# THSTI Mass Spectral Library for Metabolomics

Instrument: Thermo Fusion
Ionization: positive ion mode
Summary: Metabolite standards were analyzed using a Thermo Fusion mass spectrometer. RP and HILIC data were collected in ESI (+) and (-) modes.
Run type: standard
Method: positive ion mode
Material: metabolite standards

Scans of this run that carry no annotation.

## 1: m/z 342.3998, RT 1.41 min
| m/z | rel. int. |
|---|---|
| 64.9405 | 38 |
| 136.1480 | 30 |
| 193.0816 | 41 |
| 342.3996 | 999 |

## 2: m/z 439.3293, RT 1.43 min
| m/z | rel. int. |
|---|---|
| 102.0912 | 145 |
| 112.8956 | 34 |
| 202.1797 | 999 |

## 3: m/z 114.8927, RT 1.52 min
| m/z | rel. int. |
|---|---|
| 69.0698 | 473 |
| 72.0807 | 672 |
| 74.0963 | 583 |
| 79.0541 | 999 |
| 80.0492 | 261 |
| 82.9742 | 296 |
| 96.0805 | 658 |

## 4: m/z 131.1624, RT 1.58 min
| m/z | rel. int. |
|---|---|
| 63.9726 | 53 |
| 70.0649 | 135 |
| 74.0963 | 97 |
| 75.0996 | 96 |
| 87.0915 | 137 |
| 96.0814 | 50 |
| 131.1621 | 999 |

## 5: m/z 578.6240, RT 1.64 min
| m/z | rel. int. |
|---|---|
| 71.0854 | 12 |
| 81.0839 | 11 |
| 95.0852 | 16 |
| 112.8953 | 37 |
| 113.9085 | 11 |
| 114.8927 | 12 |
| 231.0895 | 11 |
| 248.2992 | 14 |
| 578.6207 | 999 |

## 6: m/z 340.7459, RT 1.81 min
| m/z | rel. int. |
|---|---|
| 112.8953 | 393 |
| 139.9141 | 256 |
| 163.1001 | 224 |
| 187.2224 | 241 |
| 202.1069 | 330 |
| 224.1193 | 217 |
| 278.0370 | 209 |
| 295.0759 | 233 |
| 340.7441 | 999 |

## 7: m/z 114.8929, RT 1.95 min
| m/z | rel. int. |
|---|---|
| 72.0806 | 744 |
| 74.0962 | 689 |
| 79.0540 | 999 |
| 95.9154 | 326 |
| 96.0806 | 668 |
| 103.9386 | 369 |

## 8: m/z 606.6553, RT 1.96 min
| m/z | rel. int. |
|---|---|
| 104.9333 | 15 |
| 112.8951 | 53 |
| 274.1783 | 17 |
| 284.3301 | 20 |
| 606.6514 | 999 |

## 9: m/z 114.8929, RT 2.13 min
| m/z | rel. int. |
|---|---|
| 69.0700 | 441 |
| 72.0806 | 556 |
| 74.0598 | 482 |
| 74.0963 | 397 |
| 79.0540 | 999 |
| 96.0808 | 593 |

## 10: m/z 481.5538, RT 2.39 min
| m/z | rel. int. |
|---|---|
| 51.9427 | 22 |
| 112.8957 | 113 |
| 114.8925 | 40 |
| 265.7360 | 22 |
| 274.1167 | 24 |
| 279.9151 | 21 |
| 282.9432 | 23 |
| 296.3344 | 22 |
| 320.1941 | 22 |
| 481.5526 | 999 |

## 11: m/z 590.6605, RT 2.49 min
| m/z | rel. int. |
|---|---|
| 70.0003 | 19 |
| 105.8755 | 19 |
| 112.8956 | 74 |
| 136.1206 | 20 |
| 173.9744 | 22 |
| 284.3304 | 22 |
| 340.3923 | 21 |
| 357.4260 | 20 |
| 382.4360 | 21 |
| 590.6583 | 999 |

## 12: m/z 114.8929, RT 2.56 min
| m/z | rel. int. |
|---|---|
| 70.0650 | 889 |
| 72.0807 | 999 |
| 79.0541 | 707 |
| 96.0807 | 445 |
